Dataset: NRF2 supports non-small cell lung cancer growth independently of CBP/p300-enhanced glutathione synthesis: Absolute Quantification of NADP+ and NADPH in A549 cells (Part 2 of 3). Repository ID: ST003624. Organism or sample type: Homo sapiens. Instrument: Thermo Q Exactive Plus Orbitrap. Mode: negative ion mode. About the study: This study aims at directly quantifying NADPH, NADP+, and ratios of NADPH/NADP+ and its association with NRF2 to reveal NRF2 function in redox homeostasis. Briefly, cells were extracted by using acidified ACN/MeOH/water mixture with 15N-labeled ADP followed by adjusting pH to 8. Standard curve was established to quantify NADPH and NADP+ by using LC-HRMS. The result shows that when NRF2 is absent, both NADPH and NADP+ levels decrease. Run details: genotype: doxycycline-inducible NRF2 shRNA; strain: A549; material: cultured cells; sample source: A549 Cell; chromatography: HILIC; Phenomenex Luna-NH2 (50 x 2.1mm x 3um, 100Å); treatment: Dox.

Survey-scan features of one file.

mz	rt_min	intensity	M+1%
172.952	9.69	7.8e4	-
76.970	9.70	2.9e5	-
73.030	9.70	3.7e5	-
99.007	9.70	2.1e5	-
68.996	9.70	1.2e5	-
60.017	9.72	1.8e6	4
94.981	9.72	1.0e6	-
132.982	9.72	4.4e5	-
60.017	9.74	1.9e6	-
99.007	9.74	2.2e5	-
175.043	9.76	1.1e6	-
83.025	9.76	2.1e5	-
60.017	9.76	1.8e6	3
94.981	9.76	1.1e6	-
76.970	9.76	3.2e5	-
132.982	9.78	4.1e5	-
141.012	9.80	2.6e5	-
172.951	9.80	7.7e4	-
60.017	9.80	1.8e6	4
61.989	9.80	8.8e5	-
127.002	9.82	1.7e6	-
60.017	9.84	1.9e6	3
156.944	9.84	1.0e6	-
132.982	9.84	4.6e5	-
116.929	9.85	1.9e5	-
142.021	9.86	1.5e6	-
60.017	9.86	1.9e6	4
175.043	9.86	1.1e6	-
76.970	9.86	3.1e5	-
132.982	9.87	4.0e5	-
83.025	9.88	2.0e5	-
73.030	9.89	3.9e5	-
172.951	9.92	8.2e4	-
73.030	9.93	4.2e5	-
94.981	9.94	1.1e6	-
73.030	9.94	4.2e5	-
136.992	9.94	7.8e4	-
175.043	9.96	1.1e6	-
172.952	9.96	7.6e4	-
76.970	9.97	3.0e5	-
94.981	9.98	1.1e6	-
73.030	9.98	3.8e5	-
132.982	9.99	4.5e5	-
99.007	9.99	2.2e5	-
83.025	9.99	2.1e5	-
68.996	9.99	1.1e5	-
94.981	10.01	1.1e6	-
60.017	10.02	1.8e6	-
73.030	10.03	3.8e5	-
155.947	10.04	1.6e6	-
175.043	10.05	1.1e6	-
94.981	10.06	1.1e6	-
60.017	10.07	1.9e6	-
127.002	10.07	1.7e6	-
142.021	10.07	1.6e6	-
73.030	10.07	4.1e5	-
76.970	10.09	3.0e5	-
127.002	10.09	1.6e6	-
173.958	10.09	1.0e6	-
116.929	10.09	2.0e5	-
73.030	10.10	4.2e5	-
60.017	10.11	1.9e6	-
76.970	10.14	2.8e5	-
60.017	10.15	1.9e6	3
172.952	10.16	9.0e4	-
127.002	10.17	1.6e6	-
121.030	10.17	1.5e5	-
156.944	10.17	1.2e6	-
94.981	10.17	1.1e6	-
132.982	10.17	4.9e5	-
76.970	10.17	3.3e5	-
136.937	10.17	1.3e5	-
374.993	10.18	1.2e6	-
68.996	10.18	1.2e5	-
132.982	10.19	4.4e5	-
60.017	10.20	1.9e6	4
73.030	10.21	4.1e5	-
142.021	10.21	1.6e6	-
76.970	10.22	3.0e5	-
155.947	10.22	1.8e6	-
173.958	10.22	1.3e6	-
175.043	10.22	1.3e6	-
141.012	10.22	3.0e5	-
99.007	10.22	2.2e5	-
172.951	10.22	1.0e5	-
94.981	10.23	1.1e6	-
61.989	10.23	1.1e6	-
127.002	10.23	1.6e6	-
76.970	10.26	2.9e5	-
154.954	10.26	8.9e4	-
127.002	10.27	1.7e6	-
99.007	10.28	2.1e5	-
60.017	10.29	1.9e6	-
132.982	10.29	4.4e5	-
76.970	10.29	3.2e5	-
82.954	10.29	2.2e5	-
116.929	10.29	2.2e5	-
172.951	10.29	1.0e5	-
60.017	10.31	1.8e6	4
73.030	10.32	4.1e5	-
94.981	10.33	1.1e6	-
116.929	10.33	1.9e5	-
172.951	10.33	8.3e4	-
175.043	10.33	1.2e6	-
172.951	10.34	8.0e4	-
60.017	10.35	1.9e6	-
132.982	10.36	4.8e5	-
155.002	10.36	4.1e5	-
83.025	10.36	2.0e5	-
60.017	10.37	1.9e6	-
73.030	10.37	4.1e5	-
76.970	10.37	3.1e5	-
154.954	10.38	9.6e4	-
60.017	10.39	1.9e6	3
61.018	10.40	1.8e6	-
127.002	10.40	1.6e6	-
175.043	10.40	1.1e6	-
155.002	10.40	3.5e5	-
60.017	10.41	1.8e6	3
60.017	10.42	1.9e6	4
127.002	10.44	1.6e6	-
175.043	10.44	1.1e6	-
83.025	10.45	2.0e5	-
216.986	10.46	6.7e4	-
60.017	10.46	1.7e6	-
154.954	10.47	8.7e4	-
94.981	10.49	1.1e6	-
154.942	10.49	1.1e5	-
73.030	10.49	4.1e5	-
60.017	10.50	1.8e6	-
76.970	10.50	3.0e5	-
141.012	10.50	2.5e5	-
175.043	10.50	1.1e6	-
172.952	10.50	7.6e4	-
60.017	10.51	1.9e6	3
172.966	10.51	7.7e4	-
175.043	10.54	1.1e6	-
83.025	10.54	2.0e5	-
94.981	10.54	1.1e6	-
73.030	10.55	3.9e5	-
155.002	10.56	3.7e5	-
89.025	10.56	1.7e5	-
142.021	10.56	1.5e6	-
132.982	10.58	4.5e5	-
154.954	10.58	9.6e4	-
73.030	10.58	4.4e5	-
60.017	10.59	1.8e6	-
127.002	10.60	1.6e6	-
155.947	10.61	1.6e6	-
175.043	10.61	1.1e6	-
156.944	10.61	1.1e6	-
116.929	10.61	1.9e5	-
142.021	10.62	1.5e6	-
94.981	10.62	1.0e6	-
132.982	10.64	4.2e5	-
60.017	10.65	1.9e6	-
83.025	10.65	2.1e5	-
175.043	10.66	1.0e6	-
154.954	10.66	9.0e4	-
60.017	10.67	1.8e6	-
142.020	10.68	1.5e6	-
621.003	10.68	9.5e4	-
175.043	10.69	1.1e6	-
73.030	10.69	3.8e5	-
82.954	10.69	1.8e5	-
173.958	10.70	1.0e6	-
99.007	10.70	2.3e5	-
172.951	10.70	8.5e4	-
127.002	10.71	1.7e6	-
76.970	10.71	3.1e5	-
60.017	10.71	1.9e6	4
94.981	10.71	1.1e6	-
132.982	10.71	4.4e5	-
172.951	10.72	8.1e4	-
60.017	10.72	1.8e6	-
73.030	10.72	3.7e5	-
172.951	10.73	8.2e4	-
127.002	10.74	1.6e6	-
175.043	10.74	1.0e6	-
172.966	10.74	7.3e4	-
73.030	10.75	4.1e5	-
89.025	10.75	1.8e5	-
76.970	10.77	3.0e5	-
155.947	10.78	1.6e6	-
156.944	10.78	1.1e6	-
175.043	10.78	1.1e6	-
132.982	10.79	4.4e5	-
76.970	10.79	2.6e5	-
94.981	10.80	1.1e6	-
132.982	10.81	4.3e5	-
73.030	10.81	4.0e5	-
61.989	10.82	1.0e6	-
99.007	10.82	2.1e5	-
154.942	10.82	1.1e5	-
175.043	10.83	1.1e6	-
127.002	10.83	1.5e6	-
83.025	10.83	2.0e5	-
156.991	10.84	2.1e5	-
94.981	10.86	1.1e6	-
132.982	10.86	4.3e5	-
73.030	10.86	4.0e5	-
175.043	10.86	1.1e6	-
60.017	10.87	1.9e6	-
76.970	10.88	2.9e5	-
60.017	10.90	1.9e6	-
155.947	10.91	1.6e6	-
116.929	10.91	2.1e5	-
538.999	10.91	1.5e5	-
172.951	10.91	7.9e4	-
141.026	10.92	7.0e4	-
61.021	10.92	7.0e4	-
141.012	10.93	2.5e5	-
127.002	10.94	1.6e6	-
68.996	10.94	1.1e5	-
154.954	10.95	8.3e4	-
127.002	10.98	1.6e6	-
155.002	10.98	4.0e5	-
141.012	10.99	2.9e5	-
76.970	10.99	2.9e5	-
83.025	10.99	2.1e5	-
154.942	10.99	1.1e5	-
172.951	10.99	8.1e4	-
60.017	11.00	1.8e6	-
142.021	11.00	1.5e6	-
132.982	11.00	4.4e5	-
73.030	11.01	4.1e5	-
76.970	11.02	3.0e5	-
94.981	11.03	1.0e6	-
83.025	11.03	2.0e5	-
172.951	11.03	8.2e4	-
73.030	11.04	4.1e5	-
156.944	11.04	1.0e6	-
172.951	11.07	8.7e4	-
82.954	11.08	2.2e5	-
68.996	11.08	1.3e5	-
172.966	11.08	6.9e4	-
156.944	11.10	1.0e6	-
61.989	11.10	1.3e6	-
94.981	11.10	1.2e6	-
76.970	11.10	3.1e5	-
116.929	11.10	2.8e5	-
73.030	11.11	4.2e5	-
172.952	11.12	9.1e4	-
142.021	11.12	1.6e6	-
155.947	11.12	1.6e6	-
172.951	11.12	9.1e4	-
410.084	11.12	8.9e4	21
61.989	11.13	1.3e6	-
82.954	11.14	2.4e5	-
76.970	11.14	3.7e5	-
116.929	11.14	2.9e5	-
83.025	11.14	2.5e5	-
127.002	11.15	1.6e6	-
73.030	11.15	4.7e5	-
175.043	11.16	1.6e6	-
99.007	11.16	2.6e5	-
94.981	11.16	1.2e6	-
142.020	11.17	1.8e6	-
61.989	11.17	1.5e6	-
82.954	11.17	2.5e5	-
76.970	11.17	3.5e5	-
73.030	11.19	4.5e5	-
83.025	11.19	2.8e5	-
99.007	11.20	3.0e5	-
127.002	11.21	1.7e6	-
116.929	11.21	3.2e5	-
175.043	11.21	1.7e6	-
155.947	11.21	1.5e6	-
73.030	11.23	4.8e5	-
132.982	11.24	3.7e5	-
127.002	11.25	1.8e6	-
76.970	11.25	3.9e5	-
175.043	11.25	1.8e6	-
83.025	11.25	2.6e5	-
156.057	11.26	1.3e6	-
156.944	11.26	1.1e6	-
82.954	11.26	2.8e5	-
73.030	11.27	5.4e5	-
99.007	11.27	3.1e5	-
116.929	11.27	2.8e5	-
172.080	11.27	1.1e5	13
175.043	11.28	1.9e6	-
155.947	11.28	1.6e6	-
83.025	11.28	2.7e5	-
60.019	11.30	8.4e4	-
175.043	11.30	1.8e6	-
82.954	11.30	2.8e5	-
73.030	11.31	4.9e5	-
132.982	11.31	3.4e5	-
172.081	11.32	1.2e5	-
155.947	11.32	1.5e6	-
94.981	11.34	1.3e6	-
155.947	11.35	1.6e6	-
99.007	11.35	3.6e5	-
76.970	11.35	3.8e5	-
127.002	11.36	1.7e6	-
132.982	11.36	3.6e5	-
61.989	11.37	1.8e6	-
73.030	11.37	4.6e5	-
599.300	11.37	2.4e5	34
116.929	11.37	3.2e5	-
83.025	11.37	2.7e5	-
61.989	11.39	1.9e6	-
73.030	11.39	5.4e5	-
99.007	11.39	3.6e5	-
132.982	11.39	3.4e5	-
539.278	11.39	1.3e5	-
94.981	11.40	1.4e6	-
76.970	11.40	4.5e5	-
82.954	11.40	3.0e5	-
112.986	11.42	1.5e5	-
65.015	11.43	1.3e5	-
127.002	11.44	1.8e6	-
73.030	11.44	4.9e5	-
132.982	11.44	3.4e5	-
76.970	11.44	4.0e5	-
82.954	11.44	3.3e5	-
155.947	11.47	1.5e6	-
